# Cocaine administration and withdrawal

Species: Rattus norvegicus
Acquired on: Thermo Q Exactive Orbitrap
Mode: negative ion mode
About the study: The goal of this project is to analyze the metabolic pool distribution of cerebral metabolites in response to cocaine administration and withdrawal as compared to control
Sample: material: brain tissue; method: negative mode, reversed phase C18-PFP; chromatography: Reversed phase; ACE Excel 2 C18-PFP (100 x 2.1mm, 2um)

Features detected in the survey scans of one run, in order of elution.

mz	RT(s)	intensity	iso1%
230.1	66	1.7e4	24
625.0	66	1.5e4	25
262.1	66	8.1e3	-
397.0	66	3.8e4	19
357.1	66	3.5e4	-
394.0	66	2.8e4	22
215.1	66	1.0e4	-
437.8	66	5.6e3	-
245.1	67	3.6e4	12
413.2	67	1.5e4	19
376.2	67	1.2e4	-
402.1	67	7.5e3	-
872.8	67	6.5e3	48
217.0	67	1.3e4	-
145.0	67	1.2e4	-
767.1	67	7.7e3	41
121.0	68	2.0e4	-
347.1	68	1.9e4	9
253.1	68	1.8e4	-
271.1	68	8.9e3	-
918.3	68	8.3e3	42
358.1	68	6.8e3	-
337.1	68	1.2e4	-
242.1	68	7.5e3	-
791.4	69	2.4e4	36
165.0	69	3.9e4	-
254.2	69	1.7e4	-
849.0	69	8.9e3	32
362.1	69	3.0e4	12
355.1	71	1.4e4	15
251.1	71	6.1e3	-
346.1	72	2.2e4	14
553.0	72	1.2e4	-
632.1	72	1.1e4	25
996.0	72	1.0e4	31
286.1	72	1.0e4	-
767.1	72	7.2e3	43
322.2	72	7.0e3	20
233.1	73	8.4e3	18
277.1	73	6.4e3	-
577.3	73	1.0e4	32
276.1	74	3.6e4	-
925.2	74	2.0e4	38
542.1	74	7.5e3	49
216.1	75	1.8e4	20
361.1	75	1.6e4	26
359.2	75	1.2e4	36
248.1	75	8.3e3	-
996.0	75	7.6e3	-
167.2	75	6.7e3	-
316.0	75	6.9e3	30
180.0	76	2.5e4	16
405.2	76	7.4e3	27
544.2	78	1.5e4	24
358.1	78	9.6e3	-
235.0	78	7.6e3	-
191.1	78	6.2e3	-
206.0	79	1.8e4	-
236.1	79	5.6e3	-
245.1	79	3.1e4	13
329.2	79	9.0e3	-
929.1	79	8.5e3	45
288.0	79	6.7e3	-
494.2	80	3.0e4	20
230.2	80	9.3e3	-
210.1	80	7.5e3	-
181.0	80	3.5e4	14
461.3	80	9.6e3	27
396.2	80	7.6e3	-
149.0	81	3.2e4	6
575.2	81	2.7e4	-
335.1	81	1.2e4	-
336.3	81	6.7e3	-
337.2	81	1.7e4	16
215.1	81	5.7e3	-
398.2	82	3.0e4	21
137.0	82	1.3e4	-
280.1	82	7.3e3	-
499.3	82	7.0e3	52
656.3	82	2.5e4	23
273.1	82	1.5e4	-
491.3	82	7.3e3	-
385.2	83	3.5e4	23
370.1	83	2.6e4	19
473.1	83	1.1e4	-
192.1	83	5.8e3	-
883.8	83	4.1e4	15
329.1	83	3.6e4	18
802.9	83	2.7e4	20
841.3	83	1.8e4	-
760.3	83	1.2e4	-
379.2	83	7.3e3	-
788.2	83	5.8e3	42
964.9	84	2.1e4	-
224.1	84	1.4e4	-
503.1	84	8.6e3	-
930.0	84	8.0e3	-
148.1	84	7.7e3	-
362.2	84	6.1e3	-
623.2	84	6.1e3	26
116.1	84	1.3e4	-
581.3	84	1.0e4	-
661.9	84	8.1e3	-
274.1	85	2.5e4	-
188.1	85	1.7e4	-
358.2	85	1.6e4	-
260.2	85	3.9e4	-
194.1	86	2.1e4	-
521.2	86	1.9e4	-
503.9	86	1.2e4	-
225.2	86	1.2e4	-
546.1	86	8.0e3	-
440.3	86	8.0e3	47
469.2	86	7.3e3	-
195.1	86	5.9e3	-
438.0	86	4.0e4	-
289.0	86	3.7e4	20
511.2	86	7.9e3	23
494.1	86	7.8e3	-
468.6	86	7.8e3	-
472.2	86	6.6e3	-
200.1	86	5.7e3	-
155.1	86	1.8e4	-
341.1	86	1.5e4	-
520.1	86	1.1e4	-
281.2	86	8.8e3	-
482.1	86	7.6e3	49
587.3	86	7.2e3	-
190.1	86	6.5e3	-
276.2	86	6.1e3	-
267.1	86	6.1e3	-
454.2	86	5.9e3	-
443.1	86	5.6e3	-
404.1	87	9.4e3	-
264.0	87	7.5e3	29
555.9	87	6.8e3	-
477.3	87	6.4e3	-
261.1	87	6.1e3	-
238.1	87	5.9e3	-
417.2	87	5.6e3	-
381.2	87	2.3e4	27
461.3	87	1.4e4	-
298.1	87	1.1e4	-
553.2	87	8.9e3	-
342.0	87	7.9e3	-
529.0	88	4.1e4	14
620.8	88	1.0e4	-
563.1	88	6.4e3	-
380.2	88	1.9e4	-
592.7	88	1.3e4	20
146.1	88	1.2e4	18
88.1	88	7.9e3	-
459.2	88	7.1e3	-
173.1	88	6.5e3	-
302.1	88	6.0e3	-
232.0	88	4.3e4	22
116.1	88	1.6e4	16
125.1	88	9.6e3	-
231.1	88	8.5e3	-
622.2	88	7.5e3	-
316.2	88	7.0e3	-
371.2	88	5.9e3	-
346.1	88	5.8e3	-
501.2	89	4.1e4	37
454.1	89	2.8e4	36
160.0	89	2.2e4	-
290.1	89	1.7e4	14
490.0	89	8.8e3	-
422.2	89	8.3e3	-
642.1	89	7.8e3	25
552.1	89	6.2e3	-
769.0	89	8.0e3	40
482.1	89	7.7e3	33
317.1	89	6.5e3	-
589.0	89	6.3e3	45
201.1	89	5.9e3	-
400.1	90	1.4e4	35
453.2	90	1.1e4	-
389.2	90	9.4e3	-
272.2	90	8.8e3	-
394.1	90	7.5e3	-
236.1	90	1.6e4	19
224.1	90	1.2e4	-
483.9	90	7.7e3	-
469.9	90	6.1e3	-
243.2	91	3.6e4	-
221.2	91	3.5e4	-
440.1	91	1.9e4	21
465.3	91	1.3e4	31
541.0	91	1.1e4	40
687.2	91	8.7e3	-
350.1	91	1.8e4	29
256.2	91	8.0e3	-
438.1	91	7.0e3	-
767.8	91	5.9e3	-
324.2	92	2.8e4	16
167.0	92	2.6e4	19
628.9	92	1.1e4	32
289.1	92	9.5e3	-
419.2	92	9.0e3	-
475.3	92	7.4e3	-
719.8	92	6.8e3	51
622.0	92	3.2e4	22
302.1	92	9.2e3	-
700.0	92	7.2e3	48
531.1	92	6.1e3	54
274.1	93	1.9e4	-
206.1	93	1.9e4	12
165.1	93	1.8e4	-
259.2	93	1.5e4	-
389.1	93	7.2e3	-
229.1	93	5.9e3	-
257.1	93	3.2e4	-
476.2	93	1.7e4	23
679.9	93	1.7e4	69
612.1	93	1.4e4	-
228.1	93	9.1e3	-
627.0	93	8.2e3	30
665.0	93	8.1e3	25
908.7	93	6.9e3	-
755.9	93	6.5e3	-
881.9	93	6.5e3	-
811.1	93	3.2e4	39
503.2	93	1.4e4	26
567.2	93	1.3e4	34
294.1	93	1.2e4	-
451.0	93	9.4e3	-
305.2	93	9.2e3	31
972.9	93	8.0e3	-
719.3	93	6.9e3	61
468.3	93	6.2e3	-
444.1	94	1.1e4	-
835.1	94	1.1e4	43
712.1	94	8.2e3	-
802.1	94	3.8e4	-
543.0	94	3.6e4	-
330.1	94	2.4e4	-
865.6	94	7.5e3	-
288.2	94	7.1e3	-
208.1	95	3.9e4	12
550.9	95	1.3e4	31
598.1	95	8.1e3	-
244.2	95	7.0e3	-
542.3	95	7.0e3	-
557.2	95	6.1e3	51
420.2	95	1.3e4	24
264.2	95	6.8e3	-
964.2	95	6.5e3	-
860.1	95	6.3e3	22
591.3	96	1.5e4	52
712.9	96	1.3e4	16
393.1	96	1.2e4	-
229.2	96	1.1e4	-
372.2	96	2.4e4	22
664.0	96	1.3e4	49
753.0	96	1.2e4	-
378.1	96	9.4e3	23
409.2	96	7.5e3	-
478.1	96	6.8e3	-
762.1	96	6.6e3	-
369.2	97	1.2e4	-
946.0	97	1.0e4	66
435.1	97	1.0e4	-
243.1	97	8.0e3	-
934.9	97	7.8e3	61
999.8	97	6.6e3	-
977.8	97	2.9e4	51
126.0	97	1.1e4	-
663.0	97	9.9e3	-
222.1	97	8.5e3	-
896.3	97	5.8e3	-
259.2	98	2.8e4	21
316.1	98	2.1e4	-
768.9	98	1.7e4	33
330.1	98	1.7e4	31
825.0	98	9.6e3	-
736.4	98	7.7e3	-
896.9	98	7.7e3	-
870.0	98	7.5e3	57
453.2	98	6.6e3	-
587.1	98	6.1e3	58
134.0	98	1.1e4	-
393.1	98	2.3e4	16
383.1	98	1.7e4	26
434.1	98	1.5e4	-
341.1	98	6.8e3	34
301.2	98	6.1e3	-
447.2	98	5.9e3	-
251.1	99	1.5e4	-
677.3	99	1.3e4	18
452.1	99	1.2e4	-
325.2	99	1.0e4	-
419.2	99	8.1e3	-
445.2	99	5.8e3	43
590.0	99	1.4e4	-
454.2	99	1.1e4	30
542.2	99	7.8e3	-
799.2	99	6.1e3	-
158.1	100	3.1e4	10
137.0	100	1.6e4	-
442.1	100	1.3e4	-
436.2	100	8.0e3	-
689.1	100	7.6e3	-
619.0	100	2.9e4	34
316.2	100	2.7e4	31
650.2	100	7.1e3	-
549.1	100	6.1e3	-
300.1	100	5.9e3	-
164.1	101	2.9e4	-
437.2	101	1.4e4	35
485.9	101	7.0e3	-
157.1	101	4.2e4	-
933.4	101	3.8e4	45
192.1	101	2.3e4	-
544.1	101	1.7e4	37
466.2	101	8.4e3	-
350.2	101	6.2e3	-
955.3	101	6.2e3	-
269.0	102	1.5e4	-
475.2	102	1.3e4	-
193.1	102	8.2e3	-
250.1	102	3.4e4	-
227.1	102	3.2e4	18
259.1	102	2.7e4	-
400.2	102	2.7e4	-
635.2	102	1.2e4	44
388.1	102	5.9e3	-
460.3	102	5.8e3	-
160.0	103	2.1e4	-
541.9	103	1.4e4	-
395.2	103	6.2e3	-
488.1	103	5.7e3	-
738.9	103	1.9e4	-
683.9	103	1.9e4	-
175.1	103	1.1e4	-
761.1	103	8.9e3	-
412.0	103	8.5e3	-
467.1	103	7.3e3	-
554.0	103	6.7e3	-
331.1	104	9.2e3	-
552.9	104	7.9e3	-
244.1	104	5.6e3	-
257.1	104	2.7e4	-
495.9	104	1.3e4	42
256.2	104	1.3e4	-
194.2	104	1.1e4	23
125.0	104	1.1e4	-
263.2	104	9.1e3	-
190.0	104	7.0e3	-
258.2	105	1.9e4	-
388.2	105	1.1e4	-
400.1	105	2.5e4	30
454.2	105	6.7e3	-
221.2	105	6.2e3	-
251.2	105	5.7e3	-
410.1	106	3.3e4	33
362.2	106	1.6e4	30
549.3	106	6.7e3	-
854.2	106	6.1e3	63
131.1	106	2.3e4	-
383.2	106	1.9e4	38
562.2	106	1.5e4	28
469.2	106	8.2e3	38
514.0	106	7.7e3	-
559.0	106	7.4e3	-
705.5	106	5.6e3	-
208.1	107	4.4e4	14
267.1	107	3.7e4	15
187.2	107	7.1e3	-
313.1	107	2.7e4	-
542.0	107	2.0e4	36
544.0	107	1.2e4	-
301.1	107	7.2e3	-
257.1	108	3.3e4	-
545.1	108	2.6e4	29
458.2	108	1.6e4	28
467.1	108	1.2e4	-
976.8	108	8.8e3	82
200.2	108	8.2e3	-
493.1	108	7.2e3	-
215.1	108	6.6e3	-
782.0	108	6.2e3	-
661.8	109	2.6e4	31
684.2	109	1.3e4	39
751.1	109	8.6e3	-
366.2	109	5.7e3	-
334.1	109	5.6e3	-
202.1	109	3.6e4	10
607.2	109	3.4e4	35
900.0	109	3.4e4	62
609.3	109	1.9e4	36
390.1	109	1.8e4	24
130.1	109	1.4e4	-
593.3	109	1.1e4	36
190.1	109	1.0e4	12
922.4	109	8.3e3	-
704.9	109	6.7e3	-
916.1	109	6.6e3	56
378.2	109	5.8e3	-
395.2	110	2.7e4	19
